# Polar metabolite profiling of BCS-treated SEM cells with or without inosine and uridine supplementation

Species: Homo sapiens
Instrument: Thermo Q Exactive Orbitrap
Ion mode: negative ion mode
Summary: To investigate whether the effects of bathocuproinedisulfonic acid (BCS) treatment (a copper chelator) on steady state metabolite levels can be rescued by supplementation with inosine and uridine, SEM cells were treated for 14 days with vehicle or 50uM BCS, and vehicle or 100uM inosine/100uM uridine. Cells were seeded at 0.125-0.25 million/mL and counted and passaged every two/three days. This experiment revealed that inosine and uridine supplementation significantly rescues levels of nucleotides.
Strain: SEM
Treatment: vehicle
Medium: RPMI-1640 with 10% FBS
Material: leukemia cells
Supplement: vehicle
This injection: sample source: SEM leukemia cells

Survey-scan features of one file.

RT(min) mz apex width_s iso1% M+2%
12.53 175.087 3.5e4 17 - -
12.53 130.089 3.5e4 17 - -
12.53 228.993 3.4e4 7 - -
12.55 289.020 4.4e5 18 - -
12.55 543.951 3.8e5 30 22 16
12.55 159.031 2.8e5 19 - -
12.55 231.015 2.5e5 20 - -
12.55 187.997 6.6e4 12 - -
12.55 509.059 3.4e4 16 - -
12.57 493.064 4.8e4 56 - -
12.57 565.935 4.4e4 30 - -
12.57 281.015 3.6e4 36 - -
12.57 124.005 3.3e4 19 - -
12.57 469.083 3.1e4 17 - -
12.59 245.030 4.2e5 18 11 -
12.59 201.005 4.2e4 38 - -
12.59 258.025 3.7e4 13 - -
12.59 168.083 3.3e4 13 - -
12.59 395.046 2.1e4 5 - -
12.61 80.965 6.5e5 12 - -
12.61 187.026 1.4e5 23 - -
12.61 427.940 8.9e4 54 - -
12.61 309.046 6.4e4 38 - -
12.61 405.067 5.5e4 22 - -
12.61 243.015 4.9e4 37 - -
12.61 181.993 4.0e4 30 - -
12.61 174.965 3.7e4 7 - -
12.61 289.056 3.4e4 8 - -
12.61 197.914 3.2e4 7 - -
12.61 154.965 3.0e4 25 - -
12.61 482.979 2.8e4 8 - -
12.61 272.992 2.4e4 11 - -
12.63 290.024 5.7e4 22 - -
12.63 134.026 4.8e4 49 - -
12.63 240.053 3.7e4 16 - -
12.63 182.060 3.3e4 28 - -
12.63 565.105 3.2e4 19 - -
12.63 136.005 2.8e4 28 - -
12.65 231.051 1.1e5 23 - -
12.65 522.986 8.9e4 35 - -
12.65 347.009 8.2e4 11 - -
12.65 335.026 7.5e4 42 - -
12.65 199.026 6.4e4 54 - -
12.65 229.036 5.7e4 64 - -
12.65 121.042 4.1e4 58 - -
12.65 295.067 3.5e4 12 - -
12.65 140.000 3.1e4 13 - -
12.65 178.016 2.7e4 61 - -
12.65 158.995 2.4e4 10 - -
12.67 145.016 8.0e5 8 - -
12.67 303.036 3.5e5 20 11 -
12.67 169.015 2.8e5 22 - -
12.67 379.032 2.2e5 16 16 -
12.67 285.025 1.9e5 18 - -
12.67 219.015 1.6e5 20 - -
12.67 271.473 1.4e5 34 - -
12.67 139.005 1.1e5 29 - -
12.67 205.000 1.1e5 30 - -
12.67 208.977 1.0e5 18 - -
12.67 210.987 5.7e4 18 - -
12.67 171.031 5.1e4 54 - -
12.67 246.953 4.4e4 23 - -
12.67 241.036 4.2e4 67 - -
12.67 286.971 3.7e4 17 - -
12.67 293.997 2.9e4 20 - -
12.69 124.989 4.5e5 16 - -
12.69 73.029 1.0e5 34 - -
12.69 167.000 1.0e5 19 - -
12.69 378.037 7.0e4 17 - -
12.69 230.963 6.9e4 19 - -
12.69 449.038 5.3e4 28 - -
12.69 138.972 3.8e4 54 - -
12.69 146.026 3.5e4 41 - -
12.69 150.021 3.3e4 23 - -
12.69 316.031 3.1e4 13 - -
12.69 180.031 3.0e4 16 - -
12.69 86.758 2.8e4 8 - -
12.71 157.015 2.5e5 24 - -
12.71 369.008 8.7e4 17 - -
12.71 584.977 5.9e4 23 - -
12.71 198.017 3.7e4 18 - -
12.71 244.994 3.2e4 16 - -
12.71 88.040 3.0e4 6 - -
12.71 211.026 2.6e4 8 - -
12.71 116.008 2.6e4 11 - -
12.73 80.965 6.2e5 8 - -
12.73 140.984 2.1e5 14 - -
12.73 188.970 5.6e4 16 - -
12.73 389.985 4.7e4 95 - -
12.73 365.994 3.5e4 10 - -
12.75 143.000 1.1e6 23 5 -
12.75 229.959 8.3e5 44 - -
12.75 87.009 4.5e5 22 - -
12.75 185.010 1.4e5 17 - -
12.75 301.020 9.4e4 31 - -
12.75 202.984 5.3e4 40 - -
12.75 255.015 4.7e4 37 - -
12.75 437.057 3.6e4 29 - -
12.75 267.035 3.3e4 12 - -
12.75 96.985 3.1e4 38 - -
12.75 194.907 2.9e4 10 - -
12.75 379.052 2.4e4 10 - -
12.77 185.970 1.3e5 35 - -
12.77 138.969 9.5e4 22 - -
12.77 235.010 5.9e4 13 - -
12.77 329.855 4.2e4 20 - -
12.77 261.966 2.9e4 8 - -
12.79 231.955 8.8e4 37 - -
12.79 466.974 6.1e4 19 - -
12.79 155.019 5.7e4 54 - -
12.79 184.962 4.7e4 43 - -
12.79 113.979 3.5e4 18 - -
12.79 184.980 3.1e4 14 - -
12.81 128.037 9.7e5 30 - -
12.81 143.977 2.8e5 18 - -
12.81 591.084 8.2e4 23 33 -
12.81 442.017 6.6e4 52 - -
12.81 308.034 4.2e4 17 - -
12.81 168.031 4.1e4 22 - -
12.81 221.155 3.2e4 23 - -
12.81 257.925 2.9e4 19 - -
12.81 228.161 2.9e4 6 - -
12.81 90.971 2.7e4 11 - -
12.81 187.062 2.6e4 12 - -
12.83 187.967 6.9e5 18 - -
12.83 193.025 5.9e4 53 - -
12.83 193.008 4.4e4 87 - -
12.83 113.001 4.0e4 14 - -
12.83 181.027 3.8e4 7 - -
12.83 159.067 3.6e4 13 - -
12.83 228.999 3.1e4 6 - -
12.83 236.106 3.1e4 12 - -
12.83 357.010 3.0e4 11 - -
12.83 375.057 2.6e4 11 - -
12.83 351.021 2.6e4 7 - -
12.83 218.945 2.5e4 12 - -
12.85 197.980 4.4e4 10 - -
12.85 144.032 3.5e4 52 - -
12.85 189.963 3.5e4 12 - -
12.87 307.031 3.3e5 18 - -
12.87 407.028 8.4e4 29 - -
12.87 327.857 5.6e4 28 - -
12.87 125.997 3.7e4 11 - -
12.87 143.036 3.4e4 88 - -
12.87 175.036 3.3e4 35 - -
12.87 127.041 3.0e4 8 - -
12.87 164.029 3.0e4 25 - -
12.87 317.052 2.9e4 12 - -
12.87 406.031 2.2e4 11 - -
12.89 138.021 5.4e5 24 - -
12.89 72.993 1.5e5 19 - -
12.89 127.000 3.2e4 12 - -
12.89 372.026 3.2e4 12 - -
12.89 155.036 2.6e4 16 - -
12.91 145.016 1.2e6 18 - -
12.91 365.036 1.9e5 40 19 -
12.91 292.978 1.8e5 18 - -
12.91 373.022 1.0e5 29 - -
12.91 142.016 5.8e4 47 - -
12.91 291.981 4.8e4 10 - -
12.91 361.022 3.2e4 7 - -
12.91 151.041 3.2e4 14 - -
12.93 115.005 9.5e5 19 5 -
12.93 99.009 5.7e5 154 7 -
12.93 389.017 7.4e4 18 - -
12.93 186.989 4.6e4 31 - -
12.93 180.976 4.0e4 13 - -
12.93 212.998 3.6e4 55 - -
12.93 185.083 3.4e4 19 - -
12.93 208.987 3.4e4 20 - -
12.93 415.052 3.1e4 20 - -
12.93 161.037 2.6e4 24 - -
12.95 370.955 1.5e5 22 - -
12.95 368.055 6.9e4 57 - -
12.95 448.932 4.5e4 17 - -
12.95 152.982 4.3e4 25 - -
12.95 134.867 3.1e4 17 - -
12.95 140.000 3.0e4 14 - -
12.95 250.948 3.0e4 16 - -
12.97 204.016 3.3e4 8 - -
12.97 220.937 2.8e4 6 - -
12.97 175.087 2.7e4 18 - -
12.97 235.122 2.6e4 7 - -
12.99 369.959 5.5e4 12 - -
12.99 174.964 3.8e4 19 - -
12.99 241.218 3.5e4 38 - -
13.01 367.052 5.2e5 65 - -
13.01 161.010 4.4e5 35 - -
13.01 219.176 5.8e4 31 - -
13.01 520.062 5.3e4 31 - -
13.01 343.031 5.0e4 26 - -
13.01 87.045 4.4e4 56 - -
13.01 221.082 3.1e4 10 - -
13.01 160.026 2.8e4 18 - -
13.03 319.031 3.8e5 30 - -
13.03 340.204 5.0e4 167 - -
13.03 522.062 4.3e4 30 - -
13.03 359.024 3.6e4 24 - -
13.03 503.946 3.6e4 12 - -
13.03 210.992 3.1e4 12 - -
13.05 112.989 2.9e5 22 - -
13.05 243.051 4.5e4 22 - -
13.05 173.047 3.6e4 35 - -
13.05 363.021 3.5e4 18 - -
13.05 389.036 2.9e4 22 - -
13.05 365.994 2.8e4 8 - -
13.07 128.037 9.6e5 19 - -
13.07 87.009 4.4e5 7 - -
13.07 358.018 5.6e4 14 - -
13.07 423.040 4.8e4 17 - -
13.07 375.057 3.4e4 17 - -
13.07 282.993 3.2e4 7 - -
13.07 130.052 2.5e4 6 - -
13.09 138.021 4.8e5 53 - -
13.09 116.984 4.7e5 18 - -
13.09 418.030 3.3e5 13 15 -
13.09 364.026 1.6e5 16 - -
13.09 74.994 4.1e4 84 - -
13.09 487.073 3.7e4 22 - -
13.09 235.046 3.4e4 29 - -
13.09 385.042 3.0e4 14 - -
13.09 288.975 2.7e4 19 - -
13.11 345.058 4.4e5 17 15 -
13.11 216.052 3.7e5 13 8 -
13.11 440.011 1.6e5 14 23 -
13.11 146.047 1.3e5 20 - -
13.11 424.036 1.2e5 13 - -
13.11 172.063 9.4e4 14 - -
13.11 461.993 8.2e4 17 - -
13.11 386.008 5.8e4 19 - -
13.11 505.064 4.8e4 16 - -
13.11 380.000 3.7e4 11 - -
13.13 240.052 9.2e5 13 11 -
13.13 342.044 6.7e5 14 11 10
13.13 373.041 2.0e5 18 - -
13.13 521.059 1.8e5 37 - -
13.13 663.116 1.3e5 12 25 -
13.13 502.013 1.2e5 13 - -
13.13 284.041 9.9e4 14 - -
13.13 685.099 9.2e4 11 - -
13.13 128.529 8.1e4 12 - -
13.13 523.074 5.0e4 17 - -
13.13 641.134 4.8e4 7 - -
13.13 363.996 3.3e4 12 - -
13.15 159.529 3.3e5 14 18 -
13.15 257.030 1.9e5 28 - -
13.15 425.038 6.4e4 23 - -
13.15 261.061 5.4e4 35 - -
13.15 196.062 4.9e4 16 - -
13.15 356.976 4.7e4 70 - -
13.15 398.967 4.5e4 12 - -
13.15 716.037 4.3e4 8 - -
13.17 790.941 1.9e5 5 - -
13.17 209.010 8.8e4 17 - -
13.17 394.944 8.2e4 16 - -
13.17 342.033 3.8e4 13 - -
13.17 181.027 3.6e4 35 - -
13.17 537.054 3.5e4 25 - -
13.17 290.968 2.3e4 35 - -
13.19 635.093 5.2e4 19 - -
13.19 239.020 4.9e4 23 - -
13.19 467.067 4.6e4 29 - -
13.19 189.956 4.2e4 28 - -
13.19 174.938 3.3e4 7 - -
13.21 231.948 8.9e5 29 8 -
13.21 419.047 4.0e5 20 19 -
13.21 331.844 6.5e4 32 - -
13.21 178.999 6.2e4 26 - -
13.21 315.036 5.2e4 17 - -
13.21 215.020 5.2e4 42 - -
13.21 371.975 4.3e4 54 - -
13.21 226.182 4.1e4 17 - -
13.21 480.071 3.5e4 24 - -
13.21 111.029 3.1e4 13 - -
13.21 94.030 3.0e4 34 - -
13.21 127.041 2.4e4 5 - -
13.21 309.915 2.3e4 6 - -
13.21 199.098 2.2e4 14 - -
13.21 263.041 2.0e4 6 - -
13.23 435.078 2.1e5 51 23 -
13.23 382.965 7.5e4 93 - -
13.23 95.014 3.8e4 27 - -
13.23 182.994 3.3e4 29 - -
13.23 173.083 3.0e4 23 - -
13.23 467.049 2.6e4 11 - -
13.23 395.171 2.5e4 13 - -
13.25 80.965 6.0e5 11 - -
13.25 533.077 6.4e4 24 - -
13.25 335.062 4.4e4 23 - -
13.25 355.052 3.2e4 35 - -
13.27 275.041 7.8e5 23 11 -
13.27 233.945 3.0e5 28 - -
13.27 790.941 1.8e5 6 - -
13.27 570.998 1.5e5 13 23 -
13.27 321.047 1.4e5 35 - -
13.27 394.938 9.4e4 96 - -
13.27 394.755 4.5e4 19 - -
13.27 98.743 3.6e4 53 - -
13.27 181.993 3.4e4 46 - -
13.27 437.057 3.1e4 24 - -
13.27 308.026 3.0e4 15 - -
13.27 401.057 3.0e4 36 - -
13.27 323.062 2.7e4 13 - -
13.27 363.996 2.6e4 5 - -
13.27 186.989 2.5e4 7 - -
13.27 305.015 2.4e4 20 - -
13.29 379.006 6.7e4 22 - -
13.29 151.041 3.3e4 45 - -
13.29 228.024 2.9e4 17 - -
13.29 281.015 2.8e4 31 - -
13.29 346.042 2.6e4 14 - -
13.31 187.959 1.1e5 29 - -
13.31 422.996 6.5e4 35 - -
13.31 181.015 5.3e4 113 - -
13.31 174.964 4.1e4 27 - -
13.31 139.016 3.9e4 14 - -
13.33 273.061 6.8e4 21 - -
13.33 318.047 4.3e4 54 - -
13.33 207.031 2.6e4 16 - -
13.33 161.037 2.6e4 6 - -
13.35 227.021 2.1e5 22 - -
13.35 197.997 3.4e4 29 - -
13.35 341.109 3.0e4 7 - -
13.37 197.010 1.5e5 21 - -
13.37 329.846 5.8e4 25 - -
13.37 175.087 3.9e4 90 - -
13.37 157.052 2.4e4 10 - -
13.39 128.037 8.7e5 8 - -
13.39 145.099 5.5e4 21 - -
13.39 210.034 3.0e4 15 - -
13.39 398.966 3.0e4 11 - -
13.41 331.031 3.4e5 102 17 -
13.41 431.047 6.4e4 39 - -
13.41 291.072 5.2e4 16 - -
13.41 329.015 2.1e4 7 - -
13.43 112.989 2.5e5 36 - -
13.43 153.114 1.3e5 19 - -
13.43 100.012 2.9e4 18 - -
13.43 341.073 2.9e4 12 - -
13.43 244.906 2.7e4 33 - -
13.43 522.986 2.5e4 16 - -
13.43 243.180 2.3e4 16 - -
13.45 80.965 6.0e5 12 - -
13.45 175.036 3.6e4 43 - -
13.45 235.122 2.9e4 13 - -
13.45 183.031 2.2e4 21 - -
13.45 236.005 2.0e4 6 - -
13.47 263.475 4.7e4 24 - -
13.47 125.037 3.6e4 112 - -
13.47 274.950 2.6e4 19 - -
13.47 94.977 2.5e4 8 - -
13.47 395.173 2.2e4 13 - -
13.49 127.042 2.8e4 11 - -
13.49 90.971 2.7e4 11 - -
13.49 269.131 2.1e4 12 - -
13.51 87.009 4.8e5 30 - -
13.51 359.026 1.0e5 17 - -
13.51 377.036 3.6e4 69 - -
13.51 130.052 2.6e4 15 - -
13.51 276.017 2.5e4 11 - -
13.51 299.880 2.0e4 8 - -
13.53 128.037 8.7e5 7 - -
13.53 315.000 5.8e4 23 - -
13.53 385.042 5.6e4 19 - -
13.53 269.030 3.2e4 24 - -
13.53 445.062 3.1e4 19 - -
13.53 251.470 3.0e4 12 - -
13.53 197.980 2.7e4 11 - -
13.53 230.986 2.0e4 7 - -
13.53 294.904 1.9e4 11 - -
13.55 175.018 8.7e4 140 - -
13.55 393.031 6.8e4 13 - -
13.55 394.943 5.9e4 24 - -
13.55 127.078 3.2e4 40 - -
13.55 130.016 3.0e4 143 - -
13.55 311.004 2.9e4 24 - -
13.55 260.873 2.5e4 35 - -
13.55 155.036 2.4e4 23 - -
13.55 201.005 2.2e4 8 - -
13.55 330.980 2.0e4 12 - -
13.55 238.871 2.0e4 8 - -
13.57 288.950 7.1e4 160 - -
13.57 187.062 3.3e4 109 - -
13.57 161.037 3.3e4 131 - -
13.57 274.028 3.0e4 19 - -
13.57 276.932 2.2e4 12 - -
13.57 209.977 2.1e4 8 - -
13.59 259.009 2.1e5 18 13 -
13.59 395.046 4.7e4 19 - -
13.59 229.036 3.5e4 36 - -
13.59 391.982 2.4e4 10 - -
13.59 211.025 2.1e4 15 - -
13.61 175.034 8.5e4 150 - -
13.61 281.248 2.5e4 28 - -
13.61 238.892 2.1e4 13 - -
13.63 312.008 1.1e5 249 - -
13.65 273.025 2.2e5 45 - -
13.65 336.057 1.7e5 15 - -
13.65 380.047 7.0e4 18 - -
13.65 212.998 2.9e4 33 - -
